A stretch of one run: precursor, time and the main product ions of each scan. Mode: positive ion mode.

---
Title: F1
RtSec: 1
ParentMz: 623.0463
data:
  289.944: 6
  331.953: 8
  351.962: 5
  353.955: 4
  393.970: 17
  413.978: 12
  415.971: 11
  455.988: 17
  457.986: 5
  475.993: 19
  477.989: 39
  540.006: 100
  541.006: 11
  558.017: 29

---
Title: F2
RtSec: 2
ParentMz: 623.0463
data:
  289.941: 4
  331.955: 8
  351.961: 7
  393.970: 15
  413.977: 9
  415.972: 11
  455.987: 19
  457.984: 4
  475.993: 15
  477.990: 32
  540.006: 100
  541.010: 9
  558.017: 32

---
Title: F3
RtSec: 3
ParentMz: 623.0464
data:
  289.944: 4
  291.939: 5
  331.953: 9
  351.959: 7
  393.972: 17
  413.979: 10
  415.972: 12
  455.988: 18
  457.985: 6
  475.994: 20
  477.990: 37
  478.985: 5
  540.007: 100
  541.008: 13
  558.016: 34

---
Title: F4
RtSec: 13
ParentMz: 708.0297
data:
  72.080: 37
  84.910: 22
  86.096: 6
  86.909: 11
  89.107: 100
  90.108: 5
  103.122: 14
  112.896: 11
  114.892: 9
  122.923: 40
  124.921: 6
  151.951: 6
  165.966: 6
  174.896: 3
  181.960: 5
  190.912: 4
  196.880: 6
  206.886: 11
  207.051: 5
  212.852: 11
  222.986: 3
  223.024: 16
  226.864: 3
  252.018: 4
  258.900: 5
  264.844: 4
  274.873: 10
  290.845: 3
  296.067: 4
  320.866: 7
  336.845: 6
  354.841: 3
  622.027: 4

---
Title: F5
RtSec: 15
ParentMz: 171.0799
data:
  68.049: 10
  81.044: 11
  95.060: 100
  96.068: 69
  97.077: 9
  118.917: 4
  125.071: 19

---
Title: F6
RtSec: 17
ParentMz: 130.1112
data:
  55.029: 4
  68.024: 51
  71.060: 100
  84.079: 6
  85.051: 10

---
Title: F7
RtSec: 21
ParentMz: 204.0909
data:
  68.050: 34
  82.066: 17
  84.044: 100
  84.080: 9
  94.065: 29
  112.075: 20
  114.054: 42
  140.071: 5
  142.048: 8

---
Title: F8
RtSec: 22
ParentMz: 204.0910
data:
  68.049: 44
  82.066: 15
  84.044: 100
  85.048: 3
  94.066: 20
  96.044: 8
  112.076: 19
  114.055: 32
  115.058: 3
  130.051: 5
  140.070: 8
  142.050: 3
  186.075: 6

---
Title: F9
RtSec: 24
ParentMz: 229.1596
data:
  58.065: 6
  68.049: 5
  70.065: 91
  71.069: 3
  96.080: 39
  97.086: 4
  98.060: 7
  114.053: 13
  114.090: 11
  124.073: 4
  126.091: 3
  142.085: 100
  143.089: 4

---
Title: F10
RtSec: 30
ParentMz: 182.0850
data:
  65.039: 10
  77.039: 23
  91.054: 100
  94.041: 5
  95.048: 34
  103.052: 5
  105.043: 16
  107.049: 36
  118.065: 6
  119.049: 19
  120.054: 4
  123.045: 13
  136.075: 14

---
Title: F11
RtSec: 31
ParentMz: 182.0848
data:
  65.039: 7
  77.038: 19
  91.054: 100
  92.056: 8
  95.048: 27
  105.044: 10
  107.049: 27
  107.073: 3
  119.049: 15
  123.044: 11
  136.074: 10

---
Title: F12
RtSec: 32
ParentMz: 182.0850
data:
  65.038: 4
  77.038: 18
  91.054: 100
  92.056: 6
  95.049: 31
  105.044: 13
  107.049: 23
  118.065: 5
  119.048: 23
  123.043: 8
  136.075: 8

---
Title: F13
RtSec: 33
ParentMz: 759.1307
data:
  121.065: 51
  122.067: 4
  138.091: 21
  622.029: 100
  623.032: 13

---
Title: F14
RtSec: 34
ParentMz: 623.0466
data:
  289.942: 5
  291.939: 4
  331.954: 9
  351.960: 4
  393.970: 20
  413.976: 9
  415.972: 15
  455.988: 17
  457.985: 6
  475.993: 20
  477.990: 36
  478.986: 5
  540.007: 100
  541.009: 11
  558.015: 34

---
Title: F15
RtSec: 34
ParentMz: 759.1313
data:
  121.064: 39
  122.069: 5
  138.091: 20
  622.029: 100
  623.033: 10

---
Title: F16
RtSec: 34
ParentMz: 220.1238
data:
  119.035: 34
  136.061: 13
  148.061: 100
  149.062: 8
  162.076: 5
  202.107: 6

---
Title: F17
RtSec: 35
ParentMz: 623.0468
data:
  289.944: 6
  329.958: 4
  331.952: 9
  351.958: 6
  393.969: 16
  413.978: 10
  415.974: 10
  455.987: 18
  457.986: 5
  475.993: 19
  477.989: 39
  478.990: 5
  540.006: 100
  541.009: 12
  558.017: 35

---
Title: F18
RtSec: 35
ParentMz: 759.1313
data:
  121.064: 35
  122.067: 5
  138.091: 16
  139.092: 4
  622.029: 100
  623.033: 15
  624.033: 3

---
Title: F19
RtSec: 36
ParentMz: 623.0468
data:
  269.935: 4
  289.943: 7
  331.954: 7
  351.962: 7
  353.954: 5
  393.972: 17
  413.977: 11
  415.975: 12
  455.987: 17
  475.995: 17
  477.989: 33
  478.991: 5
  540.006: 100
  541.007: 10
  558.016: 29

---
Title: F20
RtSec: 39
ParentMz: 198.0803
data:
  77.038: 21
  78.034: 13
  79.041: 100
  80.012: 4
  80.049: 32
  81.048: 3
  89.038: 4
  91.052: 7
  92.049: 4
  95.048: 5
  96.047: 3
  104.048: 3
  105.040: 12
  106.029: 5
  106.065: 41
  107.036: 41
  108.042: 12
  117.056: 6
  134.059: 28
  135.031: 35
  136.037: 4
  138.951: 4
  140.957: 4
  153.044: 7

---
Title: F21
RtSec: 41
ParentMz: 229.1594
data:
  68.050: 4
  70.065: 88
  71.068: 6
  96.080: 29
  97.085: 6
  98.060: 4
  114.054: 10
  114.091: 10
  124.074: 5
  142.085: 100
  143.089: 3

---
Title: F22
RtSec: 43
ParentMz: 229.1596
data:
  70.065: 100
  71.068: 5
  96.080: 29
  97.086: 6
  114.055: 14
  114.090: 12
  142.086: 90
  143.089: 7

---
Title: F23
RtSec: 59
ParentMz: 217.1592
data:
  120.080: 41
  121.085: 5
  125.986: 7
  141.958: 19
  149.059: 3
  159.968: 6
  166.085: 100
  167.089: 10
  173.164: 9
  194.116: 3
  203.138: 17

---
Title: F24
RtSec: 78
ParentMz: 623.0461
data:
  269.938: 5
  289.943: 5
  331.952: 8
  351.957: 8
  373.966: 4
  393.972: 17
  413.973: 10
  415.971: 10
  455.988: 21
  457.984: 5
  475.995: 19
  477.990: 34
  478.981: 5
  540.005: 100
  541.007: 11
  558.015: 31

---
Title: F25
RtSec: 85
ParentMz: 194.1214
data:
  65.039: 7
  67.936: 4
  77.038: 23
  79.054: 17
  82.979: 3
  84.958: 7
  89.037: 3
  90.903: 5
  91.053: 5
  92.024: 4
  93.068: 3
  94.064: 4
  103.052: 6
  105.045: 9
  107.049: 100
  108.051: 5
  116.930: 4
  118.921: 4
  122.949: 7
  135.046: 8
  140.958: 4
  176.984: 5

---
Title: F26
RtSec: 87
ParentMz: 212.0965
data:
  65.038: 5
  77.039: 23
  78.036: 9
  79.042: 17
  80.012: 7
  80.050: 9
  84.079: 5
  84.959: 100
  88.908: 6
  90.902: 29
  91.053: 28
  92.049: 17
  92.900: 6
  93.071: 5
  95.049: 6
  103.054: 27
  104.050: 24
  105.057: 24
  106.028: 8
  107.037: 7
  108.044: 8
  116.929: 6
  118.064: 11
  120.043: 5
  120.081: 47
  120.954: 7
  121.084: 7
  122.948: 6
  130.064: 8
  132.079: 8
  133.051: 11
  134.022: 8
  135.029: 6
  140.957: 5
  148.074: 28
  176.068: 6

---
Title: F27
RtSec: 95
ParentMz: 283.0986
data:
  80.048: 8
  84.043: 100
  85.031: 7
  85.046: 10
  100.969: 5
  104.049: 4
  106.028: 5
  108.044: 37
  109.052: 4
  124.080: 4
  130.050: 9
  134.023: 9
  136.039: 82
  137.044: 6
  148.038: 3
  154.049: 27
  162.021: 4
  173.069: 8
  174.052: 4
  176.034: 3
  192.065: 4
  201.066: 6
  202.047: 9
  248.054: 31
  249.058: 4
  266.060: 3

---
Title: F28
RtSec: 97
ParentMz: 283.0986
data:
  80.049: 6
  84.044: 100
  85.046: 3
  108.044: 33
  130.049: 9
  134.023: 4
  136.039: 73
  146.059: 3
  154.050: 6
  173.068: 3
  202.051: 3
  220.063: 4
  248.054: 6

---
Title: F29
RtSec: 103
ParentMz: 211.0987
data:
  56.966: 9
  84.083: 8
  84.959: 100
  88.905: 7
  90.904: 21
  91.053: 11
  92.048: 13
  115.052: 5
  118.947: 8
  120.952: 7
  122.948: 6
  151.113: 6
  158.969: 5
  168.925: 11
  186.934: 8

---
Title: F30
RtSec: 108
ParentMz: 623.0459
data:
  331.952: 6
  351.959: 6
  393.971: 16
  413.975: 11
  415.973: 15
  455.987: 16
  457.981: 6
  475.994: 17
  477.990: 34
  540.006: 100
  541.010: 11
  558.017: 31

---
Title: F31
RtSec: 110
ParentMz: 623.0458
data:
  289.945: 6
  331.954: 9
  351.963: 7
  353.955: 5
  393.971: 21
  413.977: 14
  415.973: 15
  455.988: 20
  457.981: 7
  475.994: 23
  477.990: 38
  540.006: 100
  541.010: 14
  558.017: 31

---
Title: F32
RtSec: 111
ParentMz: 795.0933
data:
  174.054: 10
  175.053: 4
  622.037: 4
  644.014: 100
  645.012: 22
  729.930: 4

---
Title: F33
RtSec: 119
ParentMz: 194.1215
data:
  77.038: 16
  79.053: 7
  84.960: 3
  91.053: 5
  92.900: 3
  95.058: 3
  105.042: 7
  107.048: 100
  108.053: 5
  116.931: 4
  134.943: 3
  135.043: 11

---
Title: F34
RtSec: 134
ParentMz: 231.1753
data:
  55.055: 6
  56.052: 3
  69.070: 4
  70.067: 3
  72.080: 100
  73.085: 5
  84.081: 8
  84.959: 12
  86.096: 24
  91.054: 3
  97.969: 3
  105.070: 4
  117.055: 6
  120.080: 3
  143.071: 4
  144.085: 5
  154.066: 13
  155.070: 4
  172.076: 17
  182.058: 3
  200.069: 27
  201.074: 7
  214.086: 7
  215.092: 17
  216.097: 3

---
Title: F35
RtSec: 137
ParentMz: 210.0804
data:
  79.042: 27
  84.080: 6
  84.959: 10
  89.038: 29
  90.042: 15
  91.053: 29
  103.058: 6
  105.044: 6
  106.065: 6
  107.049: 23
  116.049: 35
  117.055: 33
  118.065: 47
  120.044: 11
  120.077: 5
  120.952: 7
  122.060: 11
  130.065: 12
  134.062: 18
  135.031: 30
  144.044: 100
  145.046: 35
  146.058: 18
  148.038: 29
  162.052: 38
  164.071: 5
  174.053: 8

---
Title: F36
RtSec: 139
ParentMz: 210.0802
data:
  77.040: 9
  79.041: 19
  80.011: 6
  84.958: 11
  89.038: 7
  91.055: 12
  105.045: 10
  106.064: 5
  107.085: 6
  116.050: 41
  117.056: 11
  118.064: 39
  120.044: 9
  120.080: 9
  130.063: 8
  132.146: 6
  133.050: 11
  134.057: 21
  135.031: 28
  144.044: 100
  145.045: 11
  146.062: 11
  148.038: 25
  149.039: 5
  162.054: 47
  163.058: 5
  174.057: 5

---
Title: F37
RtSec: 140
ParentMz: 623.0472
data:
  289.945: 5
  331.954: 7
  351.958: 6
  393.970: 16
  413.977: 12
  415.973: 9
  455.987: 17
  457.984: 6
  475.993: 18
  477.989: 39
  478.989: 6
  540.006: 100
  541.010: 8
  558.016: 28

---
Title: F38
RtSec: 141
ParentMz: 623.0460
data:
  289.942: 7
  331.954: 10
  351.959: 7
  393.971: 20
  395.967: 5
  413.977: 11
  415.973: 12
  455.986: 16
  457.982: 7
  475.993: 23
  477.990: 39
  540.006: 100
  541.012: 13
  558.018: 36

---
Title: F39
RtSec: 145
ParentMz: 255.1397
data:
  82.066: 7
  84.081: 16
  91.054: 6
  93.057: 5
  94.066: 18
  96.081: 8
  105.072: 5
  107.073: 6
  110.062: 6
  116.061: 5
  118.068: 7
  120.078: 9
  121.100: 7
  122.059: 7
  123.079: 5
  131.074: 5
  132.079: 21
  133.088: 20
  134.096: 4
  136.074: 5
  143.073: 7
  146.094: 7
  147.102: 13
  148.111: 100
  149.079: 4
  149.115: 7
  158.095: 5
  159.088: 6
  163.123: 7
  175.122: 11
  176.104: 7

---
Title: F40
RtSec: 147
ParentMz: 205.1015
data:
  91.053: 28
  92.057: 4
  103.052: 6
  115.053: 59
  116.058: 6
  117.057: 29
  118.065: 100
  119.069: 5
  128.049: 4
  130.064: 32
  131.072: 3
  132.082: 20
  142.064: 16
  143.072: 50
  144.078: 10
  146.058: 21
  155.064: 5
  170.060: 5

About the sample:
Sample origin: Homo sapiens
Acquired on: maXis
This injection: clinical group: Crohn's disease; material: feces
Dataset: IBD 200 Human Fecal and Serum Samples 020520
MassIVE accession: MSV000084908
